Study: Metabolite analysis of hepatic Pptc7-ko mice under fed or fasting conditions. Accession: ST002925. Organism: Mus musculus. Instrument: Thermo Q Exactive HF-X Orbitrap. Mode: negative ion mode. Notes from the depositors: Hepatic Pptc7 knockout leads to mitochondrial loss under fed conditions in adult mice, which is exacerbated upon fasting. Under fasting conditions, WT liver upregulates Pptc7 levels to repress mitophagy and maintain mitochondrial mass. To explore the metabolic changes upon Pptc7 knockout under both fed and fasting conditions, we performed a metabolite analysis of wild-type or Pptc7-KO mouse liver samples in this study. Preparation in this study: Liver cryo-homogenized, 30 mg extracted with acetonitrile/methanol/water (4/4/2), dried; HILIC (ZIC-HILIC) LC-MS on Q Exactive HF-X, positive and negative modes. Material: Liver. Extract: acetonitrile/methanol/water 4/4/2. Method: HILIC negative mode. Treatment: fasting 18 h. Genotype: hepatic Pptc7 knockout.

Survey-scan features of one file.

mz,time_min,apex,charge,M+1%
393.904,2.34,6.5e5,-,-
315.872,2.34,6.3e5,-,-
334.881,2.34,6.1e5,-,-
116.933,2.35,2.3e6,-,-
146.907,2.35,2.0e6,-,-
148.906,2.35,8.3e5,-,-
376.890,2.36,9.4e5,-,-
97.003,2.36,6.8e5,-,-
314.873,2.37,3.1e6,-,-
99.008,2.37,3.0e6,-,-
414.887,2.37,2.2e6,-,-
336.909,2.37,2.0e6,-,-
315.927,2.37,2.0e6,-,-
516.810,2.37,1.5e6,1,38
229.035,2.37,9.4e5,-,-
534.820,2.37,9.4e5,-,-
485.326,2.37,7.8e5,1,38
330.901,2.37,7.5e5,-,-
276.943,2.37,7.1e5,-,-
112.014,2.37,6.5e5,-,-
475.853,2.37,6.0e5,-,-
84.950,2.38,3.9e6,-,-
140.009,2.38,2.0e6,-,-
392.905,2.39,3.0e6,-,-
135.043,2.39,1.8e6,-,-
504.271,2.39,1.0e6,-,-
328.116,2.39,7.5e5,-,-
167.979,2.39,7.3e5,-,-
226.144,2.39,7.2e5,-,-
336.964,2.39,6.4e5,-,-
116.933,2.40,2.2e6,-,-
147.029,2.40,1.7e6,-,-
135.050,2.42,5.3e6,-,-
254.961,2.42,4.4e6,-,-
309.095,2.42,4.2e6,-,-
408.283,2.42,2.4e6,-,-
522.329,2.42,9.7e5,-,-
674.377,2.42,9.0e5,-,-
228.160,2.42,8.7e5,-,-
550.360,2.42,7.7e5,-,-
514.495,2.42,7.3e5,-,-
672.765,2.42,6.5e5,-,-
312.095,2.42,6.2e5,-,-
180.033,2.42,3.0e6,-,-
332.884,2.42,2.6e6,-,-
107.035,2.42,1.7e6,-,-
396.876,2.42,9.5e5,-,-
489.282,2.42,8.1e5,-,-
595.787,2.42,6.7e5,-,-
514.506,2.42,6.7e5,-,-
178.071,2.43,7.4e5,-,-
515.030,2.45,1.1e6,-,-
134.145,2.45,8.5e5,-,-
513.529,2.48,1.5e6,-,-
330.089,2.48,1.4e6,1,21
116.933,2.50,2.3e6,-,-
384.152,2.51,3.0e6,1,15
171.042,2.52,9.6e5,-,-
133.946,2.53,1.2e6,-,-
114.935,2.54,4.8e6,-,-
132.867,2.54,8.7e5,-,-
370.100,2.54,8.0e5,-,-
135.970,2.55,3.3e6,-,-
599.262,2.55,1.4e6,-,-
596.288,2.56,4.8e6,1,33
75.008,2.56,2.1e6,-,-
123.901,2.57,3.0e6,-,-
85.003,2.57,2.4e6,-,-
124.970,2.57,1.4e6,-,-
125.899,2.57,1.2e6,-,-
119.946,2.57,1.2e6,-,-
116.971,2.57,9.5e5,-,-
210.931,2.57,9.0e5,-,-
119.975,2.60,3.8e6,-,-
112.998,2.60,6.7e5,-,-
208.934,2.61,2.0e6,-,-
134.864,2.62,6.1e5,-,-
114.935,2.64,4.7e6,-,-
555.272,2.64,1.2e6,-,-
213.043,2.64,7.2e5,-,-
199.058,2.65,2.0e6,-,-
501.272,2.65,6.6e5,-,-
217.878,2.65,6.3e5,-,-
202.033,2.66,2.1e6,-,-
91.029,2.66,1.1e6,-,-
114.935,2.67,4.9e6,-,-
146.849,2.67,9.8e5,-,-
154.876,2.67,9.6e5,-,-
140.907,2.67,8.4e5,-,-
147.079,2.67,6.9e5,-,-
155.124,2.67,6.5e5,-,-
141.123,2.67,6.0e5,-,-
361.202,2.70,2.6e6,1,26
291.021,2.70,1.2e6,-,-
71.049,2.70,6.0e5,-,-
500.268,2.71,2.0e6,-,-
285.207,2.72,1.4e6,-,-
311.222,2.72,7.2e5,-,-
79.956,2.74,1.4e6,-,-
163.017,2.76,5.3e6,1,6
136.006,2.76,3.4e6,1,6
244.897,2.77,2.8e6,-,-
123.901,2.77,2.5e6,-,-
167.931,2.79,6.9e5,-,-
126.904,2.80,7.8e5,-,-
84.950,2.81,3.9e6,-,-
185.006,2.81,6.3e5,-,-
122.021,2.82,6.0e5,-,-
276.969,2.84,1.5e6,-,-
91.029,2.84,1.1e6,-,-
116.024,2.85,1.8e6,-,-
885.550,2.86,8.2e5,-,-
119.975,2.89,3.7e6,-,-
116.933,2.89,2.3e6,-,-
91.029,2.90,1.0e6,-,-
594.272,2.91,5.9e6,1,34
267.160,2.91,2.4e6,1,16
515.270,2.91,1.5e6,-,-
509.289,2.91,1.1e6,-,-
128.017,2.91,1.0e6,-,-
510.253,2.91,9.0e5,-,-
638.262,2.91,7.3e5,-,-
92.024,2.92,3.2e6,-,-
253.144,2.92,9.0e5,-,-
597.247,2.92,8.7e5,-,-
513.011,2.92,8.1e5,1,29
157.012,2.96,1.7e6,-,-
91.029,2.97,1.2e6,-,-
136.027,2.97,1.7e6,-,-
85.003,2.98,2.3e6,-,-
385.223,2.99,2.0e6,1,22
511.517,2.99,1.2e6,1,31
200.129,3.00,2.7e6,1,14
507.272,3.00,2.3e6,1,26
670.289,3.00,1.6e6,1,35
87.008,3.02,3.3e6,-,-
85.003,3.05,2.3e6,-,-
91.029,3.05,1.1e6,-,-
119.975,3.06,3.4e6,-,-
347.073,3.06,3.4e6,1,13
135.134,3.06,6.3e5,-,-
175.024,3.06,8.3e5,-,-
84.950,3.08,3.3e6,-,-
516.281,3.08,1.8e6,-,-
201.113,3.08,6.3e5,-,-
85.003,3.09,2.2e6,-,-
134.046,3.09,2.0e6,-,-
116.933,3.10,2.1e6,-,-
255.160,3.14,6.0e5,-,-
390.945,3.16,7.2e5,-,-
115.039,3.17,3.2e6,-,-
134.046,3.18,2.1e6,-,-
135.058,3.18,9.5e5,-,-
308.996,3.20,1.3e6,-,-
119.975,3.21,3.4e6,-,-
293.051,3.22,5.3e6,1,10
672.305,3.22,9.6e5,1,27
371.207,3.22,7.3e5,-,-
217.034,3.23,4.8e6,1,8
220.008,3.23,3.5e6,1,7
375.054,3.23,7.0e5,-,-
136.027,3.24,2.9e6,-,-
135.001,3.24,1.0e6,-,-
116.928,3.25,5.6e6,-,-
134.928,3.25,2.2e6,-,-
135.131,3.25,1.6e6,-,-
84.950,3.26,3.7e6,-,-
401.082,3.26,2.7e6,1,17
299.037,3.26,1.4e6,-,-
483.086,3.26,1.1e6,1,22
135.060,3.26,8.8e5,-,-
135.970,3.27,3.0e6,-,-
85.003,3.29,2.3e6,-,-
91.029,3.30,1.2e6,-,-
279.039,3.31,2.3e6,-,-
281.036,3.31,8.6e5,-,-
245.066,3.32,9.4e5,-,-
111.019,3.33,3.1e6,-,-
82.029,3.34,1.5e6,-,-
283.191,3.34,7.5e5,1,25
122.024,3.34,6.9e5,-,-
208.028,3.35,5.5e6,1,7
110.024,3.35,5.2e6,1,7
487.131,3.35,2.5e6,-,-
331.078,3.35,2.1e6,-,-
303.029,3.35,1.5e6,-,-
152.034,3.35,1.3e6,-,-
140.034,3.35,1.1e6,-,-
333.094,3.35,1.1e6,-,-
509.113,3.35,1.0e6,-,-
458.983,3.35,9.3e5,-,-
347.047,3.35,7.7e5,-,-
328.039,3.35,6.0e5,-,-
200.056,3.37,1.8e6,1,10
347.109,3.37,1.2e6,1,17
242.815,3.37,8.5e5,-,-
243.305,3.37,6.6e5,-,-
361.125,3.37,6.4e5,-,-
462.955,3.38,8.1e5,-,-
513.525,3.38,6.8e5,-,-
135.970,3.39,3.1e6,-,-
168.033,3.39,1.3e6,-,-
407.068,3.40,6.8e5,-,-
245.077,3.41,3.1e6,-,-
210.044,3.41,1.8e6,-,-
264.000,3.41,1.5e6,-,-
88.011,3.41,7.6e5,-,-
186.113,3.42,7.0e5,-,-
124.006,3.43,1.0e6,-,-
308.073,3.43,6.0e5,-,-
112.051,3.44,1.7e6,-,-
169.011,3.48,8.6e5,-,-
396.876,3.49,7.6e5,-,-
255.088,3.49,8.6e5,-,-
171.986,3.49,6.8e5,-,-
134.046,3.50,2.4e6,-,-
112.051,3.52,2.2e6,-,-
337.236,3.54,9.0e5,-,-
168.015,3.54,8.1e5,-,-
116.024,3.57,1.8e6,-,-
305.023,3.59,1.4e6,-,-
594.788,3.59,9.3e5,-,-
91.029,3.61,1.2e6,-,-
135.970,3.62,3.2e6,-,-
197.042,3.62,1.2e6,-,-
534.820,3.62,8.1e5,-,-
313.931,3.64,1.4e6,-,-
599.262,3.64,1.0e6,-,-
470.828,3.64,8.5e5,-,-
365.267,3.65,6.3e5,-,-
164.057,3.67,1.0e6,-,-
597.291,3.68,1.5e6,1,22
572.805,3.68,1.3e6,-,-
131.070,3.74,2.7e6,-,-
124.001,3.76,2.1e6,-,-
112.039,3.80,3.5e6,1,7
251.078,3.80,6.5e5,-,-
91.029,3.81,1.2e6,-,-
125.899,3.81,6.2e5,-,-
257.175,3.82,2.0e6,-,-
513.527,3.82,1.3e6,1,30
150.991,3.82,9.0e5,-,-
154.875,3.82,8.5e5,-,-
140.907,3.82,8.1e5,-,-
146.849,3.82,6.3e5,-,-
135.970,3.83,3.3e6,-,-
119.975,3.85,2.6e6,-,-
84.950,3.86,3.4e6,-,-
85.003,3.86,2.3e6,-,-
104.042,3.86,2.5e6,-,-
116.024,3.86,1.8e6,-,-
688.300,3.88,1.6e6,-,-
666.318,3.88,9.9e5,-,-
151.059,3.89,1.1e6,-,-
303.059,3.89,1.1e6,-,-
137.035,3.89,1.0e6,-,-
150.905,3.90,3.8e6,-,-
151.144,3.90,2.9e6,-,-
515.031,3.90,8.0e5,-,-
117.045,3.93,2.4e6,1,12
210.103,3.94,1.8e6,1,16
117.045,3.96,2.1e6,-,-
93.008,3.97,1.4e6,-,-
84.950,3.98,3.5e6,-,-
87.008,3.98,2.4e6,-,-
489.282,3.98,6.1e5,-,-
407.280,4.01,3.4e6,1,25
516.288,4.03,5.2e6,-,-
85.999,4.05,1.1e6,-,-
122.975,4.05,2.5e6,-,-
173.100,4.06,8.9e5,-,-
152.023,4.07,3.3e6,-,-
406.940,4.08,8.8e5,-,-
689.302,4.08,6.0e5,-,-
108.019,4.09,3.7e6,-,-
233.029,4.09,2.8e6,1,11
341.015,4.09,6.1e5,-,-
214.021,4.11,5.2e6,-,-
135.970,4.12,3.0e6,-,-
85.003,4.12,1.9e6,-,-
151.061,4.12,1.1e6,-,-
129.018,4.13,1.7e6,-,-
111.008,4.13,1.3e6,-,-
150.990,4.14,1.0e6,-,-
277.055,4.17,4.0e6,1,12
91.029,4.20,1.1e6,-,-
206.082,4.22,8.1e5,-,-
516.288,4.26,4.4e6,-,-
85.003,4.29,2.3e6,-,-
91.029,4.29,1.1e6,-,-
103.020,4.30,1.0e6,-,-
165.018,4.31,1.4e6,-,-
138.055,4.32,1.2e6,-,-
117.055,4.33,2.6e6,-,-
119.975,4.33,2.5e6,-,-
121.028,4.33,8.4e5,-,-
85.003,4.34,2.1e6,-,-
99.044,4.37,6.2e5,-,-
103.059,4.38,1.3e6,-,-
102.019,4.38,1.0e6,-,-
103.019,4.40,1.4e6,-,-
228.009,4.40,1.2e6,2,21
215.053,4.40,7.1e5,-,-
516.288,4.41,5.5e6,-,-
85.003,4.41,2.1e6,-,-
131.034,4.41,1.4e6,-,-
91.029,4.42,1.2e6,-,-
103.019,4.45,1.6e6,-,-
101.023,4.45,1.6e6,-,-
267.046,4.46,6.1e5,-,-
87.044,4.49,1.7e6,-,-
103.106,4.50,3.5e6,-,-
163.006,4.50,7.4e5,-,-
84.950,4.51,3.3e6,-,-
120.995,4.51,7.9e5,-,-
199.027,4.53,3.6e6,-,-
91.029,4.53,1.2e6,-,-
159.065,4.53,8.1e5,-,-
103.058,4.57,1.6e6,-,-
208.028,4.57,9.1e5,-,-
162.041,4.57,9.1e5,-,-
458.913,4.60,7.0e5,1,21
277.005,4.61,5.6e6,-,-
91.029,4.61,1.1e6,-,-
103.020,4.62,1.5e6,-,-
85.003,4.63,2.1e6,-,-
103.059,4.64,1.4e6,-,-
134.046,4.64,1.3e6,-,-
358.954,4.67,3.0e6,1,21
640.314,4.67,1.9e6,1,35
418.921,4.67,1.0e6,1,30
354.982,4.67,9.2e5,-,-
103.020,4.74,1.5e6,-,-
103.108,4.75,1.3e6,-,-
91.029,4.76,1.1e6,-,-
165.894,4.78,1.8e6,-,-
85.003,4.80,2.1e6,-,-
84.950,4.81,3.2e6,-,-
167.851,4.81,1.4e6,-,-
163.896,4.82,1.9e6,-,-
145.013,4.84,1.4e6,-,-
222.764,4.84,8.5e5,-,-
124.987,4.84,6.8e5,-,-
252.935,4.85,2.8e6,-,-
254.933,4.85,2.6e6,-,-
101.023,4.85,1.4e6,-,-
144.001,4.85,1.0e6,-,-
186.046,4.85,8.1e5,-,-
171.847,4.85,6.6e5,-,-
298.987,4.85,7.9e5,-,-
102.971,4.87,5.3e6,1,4
80.869,4.87,2.2e6,-,-
78.872,4.87,1.8e6,-,-
80.962,4.87,1.5e6,-,-
78.963,4.87,1.3e6,-,-
85.028,4.87,1.2e6,-,-
103.059,4.87,1.2e6,-,-
169.849,4.88,1.9e6,-,-
80.902,4.88,6.0e5,-,-
71.013,4.89,3.2e6,-,-
103.020,4.89,1.5e6,-,-
255.012,4.92,6.2e5,-,-
103.059,4.96,1.2e6,-,-
83.013,4.96,8.5e5,-,-
79.956,4.97,1.1e6,-,-
129.018,4.98,5.5e6,-,-
99.008,4.98,4.8e6,-,-
111.008,4.98,4.1e6,-,-
312.112,4.98,1.9e6,-,-
103.058,4.98,1.3e6,-,-
91.029,4.98,1.2e6,-,-
347.025,5.01,8.0e5,-,-
516.281,5.01,1.5e6,-,-
208.064,5.05,1.4e6,-,-
115.039,5.05,9.8e5,-,-
112.987,5.06,3.6e6,-,-
167.016,5.06,9.5e5,-,-
116.927,5.08,3.9e6,-,-
103.020,5.08,1.3e6,-,-
79.956,5.08,1.2e6,-,-
167.016,5.09,9.2e5,-,-
85.003,5.10,2.2e6,-,-
101.023,5.10,1.3e6,-,-
292.047,5.11,1.3e6,1,13
84.950,5.14,3.4e6,-,-
116.024,5.18,1.9e6,-,-
167.016,5.20,1.1e6,-,-
103.020,5.20,1.0e6,-,-
267.108,5.21,2.7e6,1,14
255.160,5.21,8.3e5,-,-
85.003,5.22,2.0e6,-,-
79.956,5.23,1.5e6,-,-
166.053,5.24,7.6e5,-,-
166.159,5.24,7.6e5,-,-
167.016,5.25,1.3e6,-,-
165.878,5.27,2.6e6,-,-
85.003,5.27,2.1e6,-,-
166.154,5.27,2.0e6,-,-
91.029,5.27,1.2e6,-,-
103.058,5.27,9.4e5,-,-
